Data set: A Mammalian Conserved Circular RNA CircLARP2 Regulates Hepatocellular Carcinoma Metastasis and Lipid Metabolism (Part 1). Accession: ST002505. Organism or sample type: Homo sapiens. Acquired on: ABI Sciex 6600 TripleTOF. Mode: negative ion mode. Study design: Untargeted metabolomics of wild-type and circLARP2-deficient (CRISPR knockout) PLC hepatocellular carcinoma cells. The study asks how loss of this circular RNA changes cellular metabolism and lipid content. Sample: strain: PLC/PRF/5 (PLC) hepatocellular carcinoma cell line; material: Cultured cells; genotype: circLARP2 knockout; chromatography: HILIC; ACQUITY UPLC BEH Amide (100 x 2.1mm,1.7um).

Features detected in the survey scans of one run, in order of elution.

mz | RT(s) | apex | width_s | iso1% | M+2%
401.292 | 179 | 4.2e5 | 7 | 26 | -
258.917 | 179 | 4.2e5 | 13 | - | -
278.916 | 179 | 3.2e5 | 17 | - | -
414.891 | 179 | 3.2e5 | 28 | - | -
248.910 | 179 | 2.9e5 | 13 | - | -
482.879 | 179 | 2.3e5 | 36 | - | -
217.113 | 179 | 2.2e5 | 12 | - | -
434.873 | 179 | 2.2e5 | 27 | - | -
403.266 | 179 | 2.1e5 | 8 | 23 | -
638.837 | 179 | 2.1e5 | 12 | - | -
419.241 | 179 | 1.7e5 | 10 | - | -
262.938 | 179 | 1.7e5 | 13 | - | -
451.165 | 179 | 1.7e5 | 5 | - | -
588.900 | 179 | 1.3e5 | 15 | - | -
416.897 | 179 | 1.3e5 | 13 | - | -
311.203 | 179 | 1.2e5 | 15 | - | -
322.915 | 179 | 1.1e5 | 17 | - | -
610.169 | 179 | 1.1e5 | 5 | - | -
686.842 | 179 | 1.0e5 | 16 | - | -
740.128 | 179 | 1.0e5 | 6 | - | -
268.955 | 179 | 9.6e4 | 15 | - | -
458.864 | 179 | 9.5e4 | 13 | - | -
253.218 | 180 | 8.5e5 | 5 | 18 | -
321.206 | 180 | 4.8e5 | 6 | 20 | -
383.177 | 180 | 3.8e5 | 6 | - | -
445.240 | 180 | 2.9e5 | 7 | 27 | -
542.182 | 180 | 2.4e5 | 6 | 29 | -
332.923 | 180 | 1.9e5 | 14 | - | -
519.152 | 180 | 1.6e5 | 6 | - | -
587.140 | 180 | 1.5e5 | 5 | - | -
618.854 | 180 | 1.5e5 | 36 | - | -
444.317 | 180 | 1.4e5 | 9 | - | -
346.904 | 180 | 1.3e5 | 13 | - | -
735.523 | 180 | 1.3e5 | 6 | - | -
260.917 | 180 | 1.2e5 | 13 | - | -
524.176 | 180 | 1.1e5 | 4 | - | -
226.928 | 180 | 1.1e5 | 14 | - | -
389.194 | 180 | 1.0e5 | 6 | - | -
604.152 | 180 | 1.0e5 | 5 | - | -
672.141 | 180 | 1.0e5 | 7 | - | -
476.862 | 180 | 9.8e4 | 16 | - | -
452.875 | 180 | 9.4e4 | 12 | - | -
667.536 | 181 | 3.5e5 | 7 | 48 | -
478.392 | 181 | 1.6e5 | 9 | 37 | -
430.863 | 181 | 1.2e5 | 128 | - | -
384.886 | 181 | 1.1e5 | 19 | - | -
612.837 | 181 | 1.1e5 | 15 | - | -
513.135 | 181 | 1.1e5 | 7 | - | -
322.906 | 181 | 9.8e4 | 16 | - | -
238.892 | 181 | 9.7e4 | 17 | - | -
317.952 | 181 | 9.2e4 | 16 | - | -
303.234 | 182 | 4.9e5 | 8 | 22 | -
492.348 | 182 | 4.0e5 | 10 | 27 | -
435.290 | 182 | 2.3e5 | 15 | - | -
391.264 | 182 | 1.9e5 | 18 | - | -
371.222 | 182 | 1.6e5 | 7 | - | -
329.032 | 182 | 1.4e5 | 136 | - | -
433.192 | 182 | 1.4e5 | 8 | - | -
620.357 | 182 | 1.4e5 | 10 | 66 | -
392.267 | 182 | 1.3e5 | 9 | - | -
620.396 | 182 | 1.1e5 | 10 | - | -
552.369 | 184 | 1.0e6 | 11 | 33 | -
352.921 | 184 | 1.2e5 | 34 | - | -
467.259 | 189 | 1.1e5 | 11 | - | -
399.270 | 190 | 4.8e5 | 11 | 22 | -
365.282 | 190 | 1.0e5 | 11 | 19 | -
494.364 | 193 | 1.1e5 | 11 | - | -
342.249 | 193 | 9.3e4 | 12 | - | -
554.385 | 195 | 3.3e5 | 12 | 32 | -
437.306 | 197 | 1.5e5 | 19 | 29 | -
433.319 | 198 | 2.7e5 | 11 | 25 | -
668.281 | 198 | 1.6e5 | 10 | 32 | -
425.286 | 198 | 1.5e5 | 10 | 31 | -
662.263 | 199 | 1.6e5 | 10 | 27 | -
279.234 | 199 | 1.1e5 | 9 | - | -
532.305 | 200 | 6.1e5 | 10 | 28 | 5
600.293 | 200 | 2.6e5 | 10 | 23 | -
594.275 | 200 | 1.7e5 | 11 | 34 | -
490.333 | 206 | 1.0e5 | 12 | 31 | -
408.275 | 207 | 9.8e4 | 9 | 27 | -
340.287 | 208 | 5.0e5 | 10 | 21 | -
466.334 | 208 | 1.1e5 | 10 | 29 | -
377.275 | 220 | 1.3e5 | 12 | 30 | -
386.275 | 220 | 1.2e5 | 10 | - | -
663.253 | 225 | 1.5e5 | 11 | 43 | -
368.319 | 225 | 9.3e4 | 11 | - | -
533.294 | 228 | 8.2e5 | 11 | 30 | 7
601.282 | 228 | 2.4e5 | 10 | 31 | -
372.313 | 228 | 1.8e5 | 9 | 35 | -
669.269 | 228 | 1.3e5 | 11 | 44 | -
523.265 | 228 | 1.2e5 | 11 | 33 | 36
731.240 | 228 | 1.1e5 | 11 | - | -
595.265 | 229 | 1.7e5 | 11 | 47 | -
550.285 | 229 | 1.6e5 | 11 | 33 | -
362.285 | 229 | 1.0e5 | 6 | - | -
359.282 | 231 | 1.5e5 | 9 | - | -
413.286 | 232 | 5.2e5 | 11 | 27 | -
635.546 | 232 | 1.3e5 | 7 | 48 | -
349.253 | 233 | 2.0e5 | 8 | 23 | 33
481.274 | 233 | 1.4e5 | 11 | 32 | -
462.328 | 235 | 1.3e5 | 10 | 34 | -
498.851 | 238 | 1.3e5 | 75 | - | -
403.266 | 238 | 1.1e5 | 8 | 35 | -
596.396 | 239 | 1.6e5 | 11 | 35 | -
365.253 | 239 | 1.3e5 | 9 | 32 | -
385.298 | 240 | 1.1e5 | 10 | 20 | -
375.269 | 240 | 1.1e5 | 11 | - | -
622.411 | 243 | 1.0e5 | 20 | - | -
504.868 | 244 | 1.1e5 | 76 | - | -
478.332 | 245 | 1.3e5 | 10 | - | -
647.376 | 246 | 1.2e5 | 10 | 48 | -
488.896 | 247 | 1.8e5 | 56 | - | -
556.884 | 248 | 1.3e5 | 36 | - | -
478.868 | 248 | 9.2e4 | 27 | - | -
451.312 | 249 | 1.2e5 | 10 | 34 | -
566.839 | 249 | 9.6e4 | 111 | - | -
393.279 | 257 | 4.2e5 | 7 | 24 | 30
403.308 | 257 | 1.4e5 | 10 | 30 | -
301.239 | 257 | 1.2e5 | 7 | - | -
657.143 | 257 | 1.2e5 | 11 | - | -
583.139 | 257 | 1.2e5 | 11 | - | -
384.162 | 257 | 1.1e5 | 10 | - | -
417.209 | 257 | 1.0e5 | 11 | - | -
385.192 | 258 | 6.5e5 | 10 | 23 | -
355.159 | 258 | 5.2e5 | 9 | 20 | -
323.222 | 258 | 4.4e5 | 9 | 17 | -
231.932 | 258 | 2.9e5 | 9 | 10 | -
453.180 | 258 | 2.7e5 | 9 | 21 | -
521.167 | 258 | 2.6e5 | 10 | 26 | -
595.427 | 258 | 2.3e5 | 7 | 28 | -
391.209 | 258 | 2.3e5 | 7 | 25 | -
663.416 | 258 | 2.3e5 | 7 | 32 | -
731.403 | 258 | 2.2e5 | 7 | 41 | -
533.457 | 258 | 2.1e5 | 7 | 34 | -
515.150 | 258 | 2.0e5 | 10 | 24 | -
375.163 | 258 | 1.1e5 | 7 | - | -
737.420 | 258 | 1.0e5 | 7 | - | -
527.184 | 258 | 9.7e4 | 9 | - | -
374.133 | 258 | 9.5e4 | 7 | - | -
589.155 | 259 | 1.9e5 | 11 | 29 | -
601.445 | 259 | 1.5e5 | 7 | 43 | -
799.390 | 259 | 1.4e5 | 10 | 50 | -
651.126 | 259 | 1.3e5 | 11 | 26 | -
669.432 | 259 | 1.1e5 | 7 | - | -
313.193 | 259 | 1.1e5 | 6 | - | -
873.651 | 259 | 1.0e5 | 6 | 49 | -
459.197 | 259 | 1.0e5 | 10 | - | -
793.374 | 259 | 1.0e5 | 7 | 32 | -
293.177 | 259 | 9.8e4 | 12 | - | -
649.392 | 260 | 2.9e5 | 11 | 44 | 12
446.162 | 260 | 1.9e5 | 10 | 19 | -
941.639 | 260 | 9.3e4 | 7 | 61 | -
400.157 | 261 | 9.4e4 | 11 | - | -
472.349 | 264 | 1.2e5 | 12 | 30 | -
381.175 | 269 | 1.4e5 | 11 | - | -
675.408 | 269 | 1.0e5 | 11 | 51 | -
281.250 | 270 | 1.2e6 | 8 | 20 | 3
615.171 | 270 | 2.3e5 | 10 | 21 | -
417.225 | 270 | 2.0e5 | 8 | 29 | -
541.166 | 270 | 1.9e5 | 8 | 24 | 20
609.154 | 270 | 1.2e5 | 11 | - | -
783.434 | 270 | 9.3e4 | 6 | 59 | -
411.208 | 272 | 7.0e5 | 8 | 20 | -
349.237 | 272 | 6.6e5 | 8 | 20 | -
479.196 | 272 | 3.1e5 | 8 | 24 | -
585.489 | 272 | 9.4e4 | 6 | 42 | -
393.279 | 273 | 6.3e5 | 10 | 26 | 32
547.183 | 273 | 2.7e5 | 8 | 35 | -
485.213 | 273 | 2.1e5 | 7 | 25 | -
502.226 | 273 | 1.7e5 | 11 | 29 | -
553.200 | 273 | 1.3e5 | 8 | 30 | -
677.142 | 273 | 1.2e5 | 11 | 27 | -
683.159 | 273 | 9.9e4 | 11 | - | -
420.298 | 273 | 9.5e4 | 12 | - | -
715.447 | 273 | 9.4e4 | 10 | 54 | -
403.308 | 274 | 6.4e5 | 9 | 25 | -
745.130 | 274 | 1.1e5 | 10 | - | -
723.599 | 274 | 1.0e5 | 7 | 44 | -
580.400 | 276 | 1.3e5 | 13 | 35 | -
572.855 | 282 | 1.2e5 | 101 | - | -
498.851 | 282 | 1.1e5 | 113 | - | -
634.826 | 282 | 9.7e4 | 41 | - | -
427.301 | 285 | 1.7e5 | 12 | 32 | -
215.869 | 285 | 9.2e4 | 24 | - | -
622.306 | 299 | 1.1e5 | 12 | 28 | -
560.335 | 300 | 3.7e5 | 12 | 31 | -
628.323 | 300 | 1.3e5 | 11 | 45 | -
690.294 | 300 | 1.2e5 | 11 | 31 | -
696.312 | 300 | 1.1e5 | 11 | - | -
546.855 | 308 | 9.6e4 | 102 | 24 | -
459.329 | 327 | 2.4e5 | 10 | 29 | -
459.329 | 346 | 1.3e5 | 9 | 42 | -
504.867 | 354 | 1.2e5 | 112 | - | -
624.427 | 355 | 1.2e5 | 10 | 38 | -
650.443 | 357 | 3.2e5 | 14 | 41 | 14
443.249 | 358 | 6.4e5 | 11 | 36 | -
489.255 | 359 | 1.1e5 | 12 | 40 | -
359.155 | 359 | 9.8e4 | 12 | - | -
506.363 | 362 | 1.8e5 | 12 | 28 | -
583.379 | 364 | 5.0e5 | 9 | 34 | 32
